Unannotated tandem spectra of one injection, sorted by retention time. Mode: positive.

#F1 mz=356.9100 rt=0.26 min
90.9768|100, 220.9349|64, 288.9216|25

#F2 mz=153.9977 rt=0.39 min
67.0547|7, 72.9375|23, 81.0701|6, 90.9478|10, 93.0702|4, 95.0493|5, 95.0857|7, 109.1012|11, 111.0442|6, 113.9638|77, 116.9661|16, 125.0602|4, 129.9861|7, 130.9819|100, 131.9738|27, 131.9823|6, 153.9979|19

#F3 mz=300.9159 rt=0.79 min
89.0595|4, 186.0898|28, 214.0876|5, 221.0594|100, 222.0628|8, 232.9285|17, 278.8936|6

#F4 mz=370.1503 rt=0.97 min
73.0472|29, 91.0576|100, 111.0444|5, 129.0539|5, 147.0648|6, 151.1002|5, 163.0997|5, 169.1105|14, 218.1170|5, 244.0975|8, 262.1443|13, 264.1606|6, 268.9783|8, 285.0096|51, 299.0605|6, 303.0202|7, 308.1485|19, 326.1599|72, 327.1624|8, 355.0710|32, 370.1490|29

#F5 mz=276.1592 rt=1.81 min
84.9598|1, 157.0490|1, 186.1281|1, 210.9507|2, 211.9276|1, 228.9617|1, 234.9515|1, 235.1698|3, 248.1284|15, 249.1034|1, 249.1318|2, 276.1591|100

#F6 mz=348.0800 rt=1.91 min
58.3115|3, 59.4056|3, 61.8782|3, 65.3583|3, 75.7312|3, 76.3209|3, 127.2284|5, 168.2696|4, 232.0734|7, 276.0631|21, 348.0847|100

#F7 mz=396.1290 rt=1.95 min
114.0550|22, 126.0551|11, 147.0442|6, 175.0388|32, 191.0337|4, 219.0289|69, 220.0325|9, 237.0393|10, 247.0602|100, 248.0632|12, 265.0698|4, 332.0755|4

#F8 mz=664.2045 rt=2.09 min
137.0210|6, 188.1072|4, 207.0267|17, 210.0890|100, 211.0923|12, 228.0997|78, 229.1028|9, 301.0728|5, 324.1204|10, 342.1313|19, 368.1109|16, 386.1213|84, 387.1245|18

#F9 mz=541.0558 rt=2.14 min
92.0495|9, 108.0444|16, 156.0114|100, 157.0150|6, 271.0316|60, 272.0340|7

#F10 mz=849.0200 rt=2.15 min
156.0119|28, 271.0323|17, 272.0017|5, 293.0131|5, 308.9866|42, 326.9899|22, 344.9998|100, 346.0044|9, 363.0103|22, 499.2311|4, 530.6701|4, 579.0029|27, 580.0065|4, 720.4550|5

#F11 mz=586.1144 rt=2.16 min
108.0444|8, 156.0114|76, 271.0316|100, 272.0341|11, 314.9950|17

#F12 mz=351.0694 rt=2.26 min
90.9766|9, 173.0950|40, 174.0984|3, 205.0846|36, 206.0886|5, 287.1063|3, 351.0696|100

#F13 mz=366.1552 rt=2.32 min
90.9767|10, 192.1020|100, 193.1049|10, 206.1182|11

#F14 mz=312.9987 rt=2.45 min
65.0391|13, 68.0500|4, 72.9843|15, 92.0496|22, 93.0337|15, 93.0575|19, 94.0654|5, 108.0446|54, 120.0446|17, 130.0168|21, 136.0395|23, 138.0550|13, 148.0504|30, 156.0115|89, 184.0065|100, 266.0819|13, 268.0956|4, 285.0204|45, 286.0219|4, 287.0151|7, 303.9942|5, 304.9926|15

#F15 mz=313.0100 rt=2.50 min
65.0391|6, 84.9598|8, 93.0335|8, 108.0442|5, 120.0443|8, 130.0167|13, 136.0395|29, 138.0552|5, 148.0506|24, 156.1022|5, 184.0063|100, 185.0092|6, 192.9104|4, 198.0222|7, 248.9014|17, 266.9109|4, 288.9272|14

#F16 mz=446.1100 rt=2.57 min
73.0471|13, 91.0575|32, 117.0960|4, 126.8348|4, 141.1252|4, 149.0231|9, 149.0454|5, 167.0558|17, 253.1335|14, 254.1413|18, 285.1248|4, 286.1295|14, 359.0288|34, 361.0284|5, 446.1051|100

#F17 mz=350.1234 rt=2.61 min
51.9290|3, 90.9767|48, 101.9921|3, 176.1070|7, 191.7686|4, 204.1017|4, 220.9346|4, 222.1123|9, 250.1073|14, 282.9038|7, 300.9132|5, 308.9596|4, 350.1241|100

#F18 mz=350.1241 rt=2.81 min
70.9034|2, 90.9768|35, 93.0697|3, 149.0240|3, 181.7811|3, 194.1183|4, 201.1145|3, 220.9348|3, 232.2305|2, 251.9767|3, 272.0926|5, 282.9044|6, 290.1007|3, 332.1127|58, 333.1151|16, 350.1236|100

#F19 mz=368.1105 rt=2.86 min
54.9617|1, 68.9385|1, 90.9767|4, 146.1773|1, 150.0564|1, 350.1003|12, 368.1107|100

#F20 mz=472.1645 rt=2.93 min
75.0952|5, 122.0972|5, 162.0909|7, 201.2551|5, 224.8916|5, 225.1386|21, 226.1466|9, 253.1338|19, 254.1416|8, 444.1756|6, 472.1649|100

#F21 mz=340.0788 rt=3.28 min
58.0657|7, 80.9481|18, 85.0359|4, 184.0596|4, 204.9322|6, 260.3070|5, 296.1251|31, 340.0791|100

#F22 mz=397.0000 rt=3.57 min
130.0165|5, 169.0636|12, 180.0327|20, 204.0323|96, 205.0358|7, 206.0468|7, 220.0273|100, 267.9942|71, 268.9968|6, 397.0029|37

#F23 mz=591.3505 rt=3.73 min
91.0542|9, 105.0699|8, 117.0699|7, 233.1325|16, 278.1899|100, 279.1932|21

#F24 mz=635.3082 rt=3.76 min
91.0543|8, 105.0699|7, 117.0699|6, 233.1326|15, 278.1899|100, 279.1933|19, 312.1223|18

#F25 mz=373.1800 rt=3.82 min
282.0758|17, 300.0863|100, 301.0884|21, 328.1182|17

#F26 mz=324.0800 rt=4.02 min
64.9780|6, 92.0495|6, 108.0444|14, 156.0116|30, 168.0768|16, 169.0849|20, 170.0926|62, 324.0842|100

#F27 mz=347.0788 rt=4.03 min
80.9481|21, 125.9448|6, 191.0678|6, 196.9543|5, 256.0614|42, 274.0709|97, 275.0757|7, 297.0995|7, 302.1037|7, 304.1058|6, 347.0779|100

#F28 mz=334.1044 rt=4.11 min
58.9334|5, 90.9768|6, 135.0026|8, 288.1214|12, 334.1055|100

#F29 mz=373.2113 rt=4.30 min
74.0967|100, 268.0962|50, 269.1008|7, 286.1066|20, 300.1226|9

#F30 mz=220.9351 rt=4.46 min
57.0705|7, 90.9768|100, 174.9856|4, 178.1228|4

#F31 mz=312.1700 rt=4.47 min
156.0773|8, 248.9001|11, 266.0814|100, 267.0845|19, 267.1129|48, 268.1159|12, 284.0915|66, 285.0952|10, 288.9289|5

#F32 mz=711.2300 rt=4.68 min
316.0854|16, 370.0602|5, 398.0914|100, 399.0946|20, 416.1019|23, 417.1050|4

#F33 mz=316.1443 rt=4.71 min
268.0967|15, 269.0999|100, 270.1025|16, 287.1103|17

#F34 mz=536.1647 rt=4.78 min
64.9779|9, 91.0578|7, 100.0760|7, 149.0451|13, 167.0561|58, 224.0001|7, 281.0524|13, 299.0612|100, 300.0617|11, 344.9748|12, 397.0683|7, 415.0357|10, 466.0263|9

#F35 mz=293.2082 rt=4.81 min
58.0656|4, 69.0670|2, 90.9766|4, 130.9689|3, 161.8742|3, 247.1229|5, 265.1330|11, 266.9372|3, 293.2086|100

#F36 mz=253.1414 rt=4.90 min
57.0705|19, 71.0860|9, 80.9480|15, 82.9450|12, 84.9599|12, 87.0442|13, 105.0337|12, 109.1015|14, 152.0066|16, 177.0580|11, 253.1417|100

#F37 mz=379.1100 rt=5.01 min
58.0325|4, 64.0831|4, 78.0663|5, 87.0448|5, 90.9767|10, 142.9390|41, 173.9666|7, 196.8231|5, 198.0096|5, 311.1261|100, 312.1282|13, 337.1052|7

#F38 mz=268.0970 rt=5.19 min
57.0704|8, 90.9766|10, 98.9842|100, 109.1016|4, 155.0470|10, 184.0253|4, 211.1329|5, 268.0970|35

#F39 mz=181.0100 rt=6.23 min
57.9352|4, 82.0290|5, 98.9613|8, 116.9719|100, 125.9722|6, 126.0665|5, 136.0868|5, 139.0866|4, 139.0977|8, 139.9879|91, 140.0817|9, 140.9959|16, 141.0659|8, 164.0820|23

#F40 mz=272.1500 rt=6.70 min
56.0621|4, 71.0684|4, 88.0055|4, 96.9601|4, 103.9071|4, 124.0867|7, 125.0719|5, 148.0099|5, 148.0874|9, 162.9988|6, 190.0980|7, 195.1368|6, 230.1405|50, 231.1240|39, 231.1444|6, 232.0699|59, 272.1503|100

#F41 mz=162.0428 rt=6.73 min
90.9768|6, 121.0162|67, 122.0712|6, 139.0268|75, 140.0819|4, 162.0428|100

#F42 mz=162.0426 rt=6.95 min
73.0287|5, 90.9767|21, 98.0002|4, 116.0707|3, 121.0162|69, 121.0764|4, 122.0002|3, 122.0713|11, 122.0840|3, 123.0791|3, 135.0917|3, 139.0268|72, 140.0822|5, 162.0429|100

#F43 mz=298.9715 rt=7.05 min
87.9772|9, 89.0597|8, 90.9768|33, 104.0082|4, 162.9980|100, 184.8891|10, 190.0197|4, 230.9857|9

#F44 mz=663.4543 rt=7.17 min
57.0341|7, 57.0704|28, 59.0496|56, 64.9778|5, 87.0442|40, 90.9768|8, 117.0914|7, 221.8605|4, 300.7738|5, 327.0770|21, 383.1411|53, 384.1445|9, 430.4465|5, 439.2037|59, 440.2116|6, 495.2659|100, 495.8537|5, 496.2698|26, 551.3289|39, 552.3312|7, 575.8514|5, 607.3878|18

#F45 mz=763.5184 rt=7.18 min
59.0609|34, 60.0449|11, 101.0710|100

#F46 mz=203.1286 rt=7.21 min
90.9767|54, 121.0165|7, 121.0758|10, 122.0711|10, 135.0029|9, 139.0261|16, 161.0830|4, 161.1072|5, 162.0428|100, 162.1021|16, 162.9067|9, 162.9979|40, 163.0860|8, 163.0983|10, 186.1028|13, 187.0983|13, 203.1294|59

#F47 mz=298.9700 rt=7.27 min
87.9772|8, 89.0597|5, 90.9767|39, 104.0081|6, 162.9979|100, 184.8890|11, 230.9853|7

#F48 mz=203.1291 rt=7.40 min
90.9768|48, 121.0163|9, 121.0759|9, 122.0715|11, 135.0029|11, 139.0268|14, 160.0867|5, 161.0823|5, 161.1076|9, 162.0429|100, 162.1028|24, 162.9070|10, 162.9979|29, 163.0858|8, 163.0984|9, 186.1027|20, 187.0976|14, 203.1292|79

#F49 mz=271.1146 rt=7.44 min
64.9776|3, 90.9765|10, 124.0868|7, 135.0029|45, 148.0867|8, 162.9978|29, 184.8884|8, 189.1131|3, 225.1100|3, 230.1404|57, 231.1239|23, 271.1151|100

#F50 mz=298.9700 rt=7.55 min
87.9771|6, 89.0597|4, 90.9767|34, 104.0083|5, 162.9979|100, 164.0013|4, 184.8891|13, 190.0198|4, 230.9858|6

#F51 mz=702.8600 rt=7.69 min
90.9767|49, 158.9642|53, 226.9516|100, 294.9383|4, 362.9266|14

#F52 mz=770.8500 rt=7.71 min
90.9767|47, 158.9642|55, 226.9517|100, 362.9268|18, 430.9140|6

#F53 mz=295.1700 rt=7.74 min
84.9600|18, 107.0602|14, 113.9637|13, 115.9641|12, 116.9719|10, 139.9879|11, 148.0866|14, 172.0871|14, 203.8819|12, 204.8950|8, 208.8833|31, 213.1136|52, 213.8888|21, 226.8947|12, 230.8727|14, 231.8995|100, 232.8706|8, 237.1131|9, 244.8593|10, 249.8878|15, 249.9078|14, 253.8803|22, 254.1401|29, 254.8450|13, 270.8679|9, 271.8473|13, 272.8546|20, 295.1662|95

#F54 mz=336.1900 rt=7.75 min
59.9307|3, 84.9598|11, 113.9637|3, 124.0869|5, 148.0868|3, 149.0708|22, 189.1136|3, 204.8954|8, 213.1136|17, 230.8741|26, 232.8710|13, 243.8520|9, 248.8520|8, 248.8827|7, 254.1400|10, 266.8665|7, 270.8398|3, 270.8681|46, 271.8687|7, 272.8657|26, 288.8491|8, 288.8791|30, 289.8802|7, 290.8773|15, 295.1661|7, 308.8985|3, 319.1683|3, 336.1931|100

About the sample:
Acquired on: Q Exactive
Run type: standard
Material: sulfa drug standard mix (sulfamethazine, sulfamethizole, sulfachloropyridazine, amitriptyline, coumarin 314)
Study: ONR RatStudy
